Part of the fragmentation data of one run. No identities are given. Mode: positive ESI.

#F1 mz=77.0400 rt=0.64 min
[50.016 23]
[50.977 6]
[51.022 44]
[52.024 7]
[57.932 7]
[61.001 4]
[62.990 74]
[63.021 5]
[63.997 100]
[73.006 4]

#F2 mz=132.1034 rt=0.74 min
[51.013 11]
[53.002 2]
[55.924 16]
[56.932 7]
[56.955 6]
[58.054 100]
[59.060 13]
[63.986 5]
[64.986 5]
[67.041 5]
[68.972 6]
[70.968 3]
[72.926 17]
[75.983 4]
[77.026 8]
[91.040 5]

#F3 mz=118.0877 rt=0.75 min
[51.012 71]
[51.933 2]
[52.009 11]
[55.922 33]
[58.054 100]
[59.059 10]
[60.975 8]
[62.972 2]
[65.010 7]
[65.027 10]
[66.008 2]
[66.020 3]
[67.017 20]
[72.925 2]
[75.008 4]
[77.026 30]
[78.022 5]
[78.033 13]
[90.889 3]
[90.937 2]
[91.041 10]
[92.887 8]
[93.025 2]
[107.062 2]

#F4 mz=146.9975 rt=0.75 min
[53.002 15]
[53.027 22]
[55.924 34]
[57.046 22]
[58.054 100]
[59.058 25]
[60.070 34]
[63.986 11]
[65.982 11]
[66.022 37]
[68.972 65]
[70.928 21]
[72.925 18]
[74.011 12]
[77.026 14]
[78.037 12]
[79.009 18]
[79.041 36]
[80.037 16]
[87.968 21]
[90.888 14]
[91.041 28]
[92.887 13]
[102.037 20]
[102.917 26]
[107.057 12]
[115.043 18]
[145.060 14]

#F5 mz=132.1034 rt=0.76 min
[51.012 13]
[53.005 4]
[53.023 5]
[53.928 3]
[54.937 4]
[55.924 22]
[56.933 8]
[58.055 100]
[59.059 7]
[60.068 4]
[63.986 3]
[65.031 4]
[70.931 5]
[71.917 8]
[72.925 28]
[73.016 6]
[77.027 3]
[79.011 3]
[81.024 2]
[84.947 8]
[115.040 2]
[117.044 5]

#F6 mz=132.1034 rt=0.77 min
[51.019 8]
[52.020 3]
[53.032 3]
[54.942 2]
[55.928 18]
[56.936 15]
[58.060 100]
[59.065 12]
[65.033 6]
[67.049 3]
[72.932 9]
[77.036 4]
[79.014 10]
[80.051 3]
[81.039 4]
[92.021 3]
[119.915 3]

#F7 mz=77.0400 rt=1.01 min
[50.016 89]
[50.971 5]
[50.978 6]
[51.023 100]
[52.025 4]
[61.010 11]
[62.017 9]
[62.990 50]
[63.022 2]
[63.998 100]
[64.983 6]
[64.994 2]
[74.014 18]
[74.920 8]
[77.038 3]

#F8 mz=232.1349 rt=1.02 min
[53.037 11]
[55.052 8]
[67.050 13]
[77.036 17]
[79.052 12]
[91.037 13]
[92.047 14]
[103.051 8]
[104.964 7]
[109.069 9]
[117.054 33]
[118.059 12]
[120.040 7]
[130.061 24]
[131.070 22]
[137.043 35]
[139.047 8]
[141.053 9]
[144.074 8]
[145.077 9]
[161.043 47]
[162.050 15]
[174.052 100]
[175.059 81]
[176.065 31]
[188.071 13]
[189.072 13]
[204.098 52]

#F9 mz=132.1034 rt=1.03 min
[51.020 17]
[53.936 2]
[55.932 21]
[56.048 4]
[56.939 28]
[58.063 100]
[59.062 11]
[60.077 8]
[66.044 12]
[72.933 11]
[77.037 10]
[79.021 4]
[91.049 14]
[104.062 2]

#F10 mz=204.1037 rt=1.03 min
[55.053 8]
[57.031 6]
[80.048 13]
[81.057 5]
[89.038 7]
[91.053 6]
[94.063 6]
[104.047 6]
[115.040 28]
[116.045 9]
[117.057 18]
[118.062 25]
[120.043 6]
[128.049 29]
[130.064 62]
[131.074 11]
[133.081 6]
[144.040 8]
[158.091 12]
[160.036 5]
[160.115 6]
[161.045 36]
[162.051 15]
[168.077 7]
[174.053 100]
[175.062 27]
[176.069 12]
[188.070 7]

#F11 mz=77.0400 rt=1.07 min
[50.016 69]
[51.023 60]
[52.018 7]
[52.027 6]
[57.986 6]
[61.009 15]
[62.021 14]
[62.990 54]
[63.428 5]
[63.941 9]
[63.998 100]
[77.038 9]

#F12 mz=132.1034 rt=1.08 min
[51.021 11]
[54.030 5]
[55.933 14]
[56.939 8]
[58.063 100]
[59.066 10]
[60.082 3]
[61.085 3]
[63.993 6]
[65.038 4]
[72.936 8]
[77.037 9]
[78.038 3]
[79.049 3]
[91.052 3]
[93.054 3]
[119.069 4]

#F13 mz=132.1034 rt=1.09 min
[51.022 4]
[53.937 3]
[54.030 3]
[55.932 21]
[56.940 10]
[58.062 100]
[59.066 9]
[61.005 2]
[63.996 3]
[65.036 2]
[66.044 6]
[72.937 7]
[77.035 10]
[79.051 5]
[89.036 5]
[91.052 11]
[106.078 3]
[116.046 4]
[117.064 3]
[130.057 2]

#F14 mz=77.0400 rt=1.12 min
[50.014 54]
[51.022 100]
[51.090 5]
[53.036 6]
[62.016 4]
[62.988 19]
[63.996 24]
[74.012 13]
[75.020 4]
[77.039 9]

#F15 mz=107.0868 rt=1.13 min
[50.984 100]
[51.991 6]
[53.000 24]
[54.980 14]
[55.015 16]
[55.894 15]
[60.947 15]
[62.948 15]
[62.983 14]
[64.996 8]
[67.014 9]
[69.985 9]
[75.974 5]
[76.994 45]
[78.002 3]
[79.010 7]
[80.009 21]
[81.006 9]
[81.892 2]
[82.012 8]
[91.011 8]
[91.876 5]
[92.002 5]

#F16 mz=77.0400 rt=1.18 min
[50.014 85]
[51.022 100]
[52.024 19]
[53.038 17]
[61.008 9]
[62.014 24]
[62.082 3]
[62.987 36]
[63.996 79]
[74.012 13]

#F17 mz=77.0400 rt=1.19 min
[50.015 95]
[50.780 2]
[51.023 100]
[53.030 3]
[62.015 4]
[62.989 21]
[63.942 5]
[63.997 57]
[73.006 12]
[77.041 7]

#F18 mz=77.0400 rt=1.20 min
[50.005 10]
[50.015 71]
[51.023 100]
[51.101 2]
[52.025 5]
[53.038 10]
[58.995 5]
[62.013 10]
[62.989 61]
[63.021 7]
[63.997 42]
[74.013 9]
[77.041 6]

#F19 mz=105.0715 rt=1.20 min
[50.015 18]
[51.023 100]
[52.024 6]
[53.038 5]
[63.022 3]
[64.026 4]
[65.037 8]
[74.921 3]
[75.021 4]
[77.038 22]
[79.053 3]
[103.054 3]

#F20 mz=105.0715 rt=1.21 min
[49.977 16]
[50.984 100]
[51.992 2]
[52.998 2]
[64.997 9]
[76.994 28]
[77.998 3]

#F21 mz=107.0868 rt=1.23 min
[50.949 7]
[50.984 100]
[51.988 7]
[52.999 37]
[53.995 3]
[55.001 7]
[55.014 9]
[55.894 20]
[56.009 12]
[62.982 22]
[63.902 13]
[64.997 44]
[66.004 3]
[67.014 31]
[76.995 42]
[79.010 22]
[80.003 19]
[80.012 8]
[92.012 11]
[93.014 5]

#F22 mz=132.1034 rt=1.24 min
[49.974 4]
[50.982 9]
[51.992 3]
[55.895 7]
[56.901 8]
[58.024 100]
[59.028 8]
[60.038 5]
[63.955 9]
[63.989 4]
[64.996 20]
[66.000 4]
[67.010 5]
[72.891 5]
[75.950 3]
[76.994 15]
[78.001 3]
[79.008 20]
[80.001 2]
[88.990 11]
[91.006 10]
[101.995 3]
[105.005 2]
[116.013 3]

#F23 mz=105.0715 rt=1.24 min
[49.975 9]
[50.983 100]
[51.978 2]
[51.987 5]
[52.998 4]
[63.987 3]
[64.995 12]
[73.970 5]
[76.993 13]
[77.999 3]
[91.005 2]

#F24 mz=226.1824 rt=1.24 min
[53.000 13]
[55.014 42]
[56.009 100]
[56.993 11]
[57.013 8]
[66.998 16]
[67.012 41]
[70.018 6]
[76.994 8]
[79.009 20]
[81.024 53]
[81.966 19]
[82.022 11]
[86.048 5]
[91.005 9]
[95.039 6]
[96.946 14]
[105.020 6]
[106.014 13]
[109.039 9]
[117.021 8]
[122.042 7]
[130.021 9]
[131.030 10]
[134.010 9]
[156.027 12]
[212.017 10]
[213.016 6]

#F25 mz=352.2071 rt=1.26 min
[58.024 64]
[79.008 9]
[83.001 3]
[89.973 5]
[91.011 4]
[106.016 7]
[109.025 8]
[111.047 3]
[111.971 9]
[114.005 3]
[121.051 4]
[122.965 4]
[127.992 9]
[128.996 5]
[132.026 4]
[140.996 100]
[142.002 33]
[142.989 7]
[143.010 6]
[153.999 5]
[155.009 20]
[168.029 4]
[175.071 3]
[181.048 4]
[184.036 4]
[199.003 5]
[217.067 3]
[226.028 4]

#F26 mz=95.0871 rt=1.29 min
[49.975 95]
[50.984 100]
[51.901 25]
[53.898 21]
[54.987 19]
[55.013 22]
[64.993 28]
[69.888 9]
[76.992 5]
[77.994 10]
[79.007 6]
[80.005 42]

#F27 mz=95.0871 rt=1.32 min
[50.986 100]
[53.001 33]
[55.016 76]
[55.897 37]
[57.990 57]
[62.921 66]
[63.057 38]
[64.996 74]
[68.006 7]
[69.890 17]
[76.975 47]
[76.995 52]

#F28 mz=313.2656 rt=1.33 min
[55.015 23]
[64.998 13]
[67.011 16]
[69.025 14]
[70.022 16]
[79.009 22]
[81.027 17]
[91.009 17]
[93.008 17]
[95.038 12]
[105.024 34]
[115.004 12]
[116.003 9]
[117.011 15]
[120.978 10]
[130.013 22]
[141.019 14]
[143.020 100]
[144.027 42]
[146.043 9]
[149.054 11]
[156.028 9]
[157.037 25]
[158.043 12]
[159.053 33]
[172.062 55]
[177.029 11]
[296.182 9]

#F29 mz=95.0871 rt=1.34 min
[49.979 13]
[50.985 100]
[52.999 56]
[55.013 7]
[67.011 16]
[69.892 9]
[76.994 22]
[79.008 57]
[80.003 10]
[80.998 3]

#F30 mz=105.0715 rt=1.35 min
[49.976 10]
[50.983 100]
[62.980 4]
[64.995 8]
[73.973 2]
[76.993 18]
[91.007 3]

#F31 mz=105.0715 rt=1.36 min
[49.977 18]
[50.984 100]
[51.988 5]
[52.900 3]
[53.001 2]
[63.983 3]
[64.996 13]
[66.002 4]
[73.970 4]
[76.995 22]
[77.999 2]

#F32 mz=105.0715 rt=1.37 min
[49.977 16]
[50.984 100]
[51.988 5]
[52.999 5]
[62.982 2]
[64.996 5]
[76.994 20]
[91.007 5]

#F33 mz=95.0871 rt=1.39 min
[50.982 100]
[51.898 7]
[52.998 19]
[55.012 8]
[64.996 27]
[75.986 14]
[76.994 60]
[79.011 13]

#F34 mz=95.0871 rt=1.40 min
[49.977 32]
[50.984 100]
[52.999 34]
[55.014 17]
[62.983 22]
[64.997 4]
[74.980 14]
[76.997 55]
[78.999 3]
[80.003 28]
[91.010 6]

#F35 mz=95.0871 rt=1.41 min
[49.975 100]
[50.984 40]
[51.985 14]
[53.000 58]
[54.001 29]
[55.013 26]
[64.996 48]
[66.966 10]
[67.009 24]
[76.993 9]
[78.000 19]
[79.008 8]
[80.004 14]

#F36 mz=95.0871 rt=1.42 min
[50.983 100]
[51.977 24]
[53.000 8]
[53.998 9]
[64.996 20]
[66.996 32]
[77.986 23]
[79.012 40]

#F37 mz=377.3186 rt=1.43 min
[54.977 14]
[55.014 42]
[57.030 18]
[67.011 100]
[69.027 23]
[76.993 40]
[79.009 58]
[80.989 12]
[81.023 52]
[91.008 57]
[93.023 46]
[95.039 44]
[96.039 11]
[97.018 10]
[105.021 24]
[106.999 12]
[107.035 14]
[109.016 10]
[109.055 11]
[116.015 11]
[117.020 21]
[119.035 14]
[122.046 10]
[129.020 15]
[132.031 12]
[133.051 12]
[191.029 18]
[242.109 11]

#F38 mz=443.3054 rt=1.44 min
[55.013 41]
[67.011 68]
[68.013 8]
[69.026 14]
[76.995 10]
[79.008 36]
[81.023 100]
[83.036 9]
[91.008 27]
[93.024 30]
[94.025 10]
[95.036 54]
[96.043 7]
[105.020 19]
[106.998 12]
[107.035 22]
[109.049 10]
[115.004 10]
[116.011 6]
[119.034 14]
[129.016 11]
[133.047 7]
[154.971 8]
[157.048 9]
[171.059 6]
[178.036 6]
[183.064 9]
[216.081 6]

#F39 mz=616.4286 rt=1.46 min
[56.009 4]
[58.024 49]
[68.006 4]
[113.984 3]
[122.032 3]
[131.035 6]
[139.033 4]
[140.996 25]
[142.003 22]
[143.011 18]
[155.011 100]
[156.013 4]
[157.009 5]
[166.083 5]
[180.984 5]
[184.034 3]
[195.099 3]
[198.083 4]
[198.998 17]
[200.002 5]
[200.068 14]
[244.052 5]
[515.337 7]
[527.339 11]
[528.333 3]
[572.402 15]
[573.401 8]
[574.394 6]

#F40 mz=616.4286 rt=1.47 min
[54.978 5]
[58.024 39]
[70.021 4]
[72.035 4]
[95.025 4]
[102.009 4]
[110.033 4]
[110.044 4]
[139.032 3]
[140.997 24]
[142.005 16]
[143.011 9]
[155.011 100]
[156.016 8]
[180.046 3]
[180.988 5]
[184.035 7]
[198.998 16]
[200.003 5]
[200.068 27]
[201.073 5]
[286.136 4]
[400.735 4]
[515.336 5]
[527.333 9]
[572.396 23]
[573.397 13]
[574.399 4]

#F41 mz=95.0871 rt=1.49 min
[50.984 100]
[51.899 7]
[51.985 16]
[52.999 48]
[67.011 5]
[76.997 13]
[79.011 34]
[80.002 35]
[91.004 23]

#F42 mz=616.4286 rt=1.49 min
[56.010 3]
[58.025 39]
[59.026 3]
[109.018 3]
[124.046 5]
[140.996 19]
[142.004 21]
[143.009 4]
[144.017 3]
[155.011 100]
[156.015 11]
[157.007 5]
[166.080 3]
[180.988 5]
[198.999 12]
[199.062 3]
[200.004 3]
[200.066 21]
[203.061 4]
[244.056 4]
[369.274 3]
[515.330 5]
[516.349 3]
[527.334 11]
[528.340 5]
[572.395 25]
[573.403 12]
[574.418 6]

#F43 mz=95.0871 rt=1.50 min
[50.983 100]
[55.013 47]
[55.891 6]
[64.996 20]
[67.011 17]
[76.993 74]
[77.994 5]
[79.009 22]

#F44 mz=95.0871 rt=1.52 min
[49.977 23]
[50.983 100]
[52.998 15]
[54.978 9]
[55.013 34]
[76.993 70]
[77.999 41]
[80.003 50]

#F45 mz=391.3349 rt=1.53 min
[55.013 59]
[56.993 13]
[57.028 9]
[67.011 100]
[68.992 8]
[69.025 24]
[71.003 12]
[76.994 9]
[79.009 87]
[81.025 43]
[91.007 64]
[93.022 39]
[95.002 14]
[95.036 49]
[105.020 45]
[106.018 10]
[107.000 10]
[107.023 12]
[107.036 17]
[109.051 16]
[115.003 9]
[117.020 12]
[119.035 22]
[121.013 15]
[121.051 17]
[129.018 32]
[131.034 23]
[147.062 10]

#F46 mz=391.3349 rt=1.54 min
[53.000 18]
[54.977 41]
[55.014 80]
[67.012 100]
[69.028 14]
[76.995 46]
[79.009 63]
[81.024 56]
[82.019 18]
[83.039 29]
[91.007 77]
[92.012 15]
[93.022 42]
[95.003 15]
[95.037 42]
[105.022 72]
[107.034 23]
[109.049 17]
[117.019 35]
[119.035 26]
[121.013 17]
[129.022 21]
[131.033 35]
[133.051 15]
[134.052 18]
[145.050 18]
[153.014 15]
[162.075 15]

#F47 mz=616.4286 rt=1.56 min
[58.023 22]
[59.026 7]
[81.024 4]
[98.049 3]
[120.030 4]
[123.039 3]
[124.052 4]
[128.997 7]
[140.995 13]
[142.004 15]
[142.989 5]
[143.012 12]
[154.003 3]
[155.011 100]
[156.017 10]
[157.006 8]
[166.079 4]
[184.034 6]
[198.997 17]
[200.068 22]
[202.060 5]
[244.062 3]
[369.276 3]
[527.329 9]
[528.336 6]
[572.400 18]
[573.403 9]
[574.402 8]

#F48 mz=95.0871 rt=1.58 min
[50.983 100]
[55.011 5]
[64.994 3]
[66.999 10]
[76.994 20]
[77.996 11]
[80.004 9]

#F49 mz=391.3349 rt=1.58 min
[54.979 12]
[55.014 37]
[56.008 25]
[67.011 100]
[68.013 20]
[69.026 28]
[76.992 12]
[79.008 42]
[81.023 86]
[83.038 30]
[91.006 59]
[92.007 16]
[93.024 38]
[95.000 21]
[95.038 40]
[96.005 12]
[105.021 59]
[106.027 11]
[107.002 19]
[107.035 15]
[110.052 12]
[117.018 13]
[119.032 20]
[121.014 14]
[129.019 13]
[131.035 13]
[145.010 14]
[145.046 21]

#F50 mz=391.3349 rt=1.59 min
[54.977 9]
[55.014 34]
[56.008 36]
[67.011 100]
[69.027 23]
[76.994 7]
[79.010 32]
[80.987 8]
[81.025 39]
[83.038 27]
[91.006 66]
[93.021 44]
[95.038 33]
[105.020 13]
[106.999 13]
[107.035 14]
[109.017 8]
[109.055 11]
[117.019 16]
[118.019 9]
[119.036 13]
[121.014 11]
[128.008 14]
[131.034 9]
[133.052 7]
[147.064 7]
[171.069 6]
[187.058 10]

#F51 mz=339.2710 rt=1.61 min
[54.978 32]
[55.015 31]
[67.012 86]
[68.015 20]
[68.991 17]
[69.029 21]
[70.029 13]
[79.010 96]
[80.986 14]
[81.024 100]
[91.008 67]
[93.021 25]
[95.002 18]
[95.037 52]
[96.040 15]
[105.022 51]
[107.001 31]
[116.011 13]
[117.020 27]
[119.036 20]
[121.014 25]
[129.019 34]
[131.037 15]
[142.028 19]
[145.048 12]
[161.044 12]
[173.042 15]
[185.076 11]

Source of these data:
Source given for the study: Marine sponges, algae and tunicates
Preparation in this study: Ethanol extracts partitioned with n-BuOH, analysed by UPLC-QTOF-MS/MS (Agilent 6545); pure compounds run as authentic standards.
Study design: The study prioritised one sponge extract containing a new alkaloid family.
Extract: n-BuOH partition of EtOH extract
Method: UPLC-QTOF MS/MS, Agilent 6545
Material: marine sponge n-BuOH extract
Dataset: Marine Specimens Lab
Accession: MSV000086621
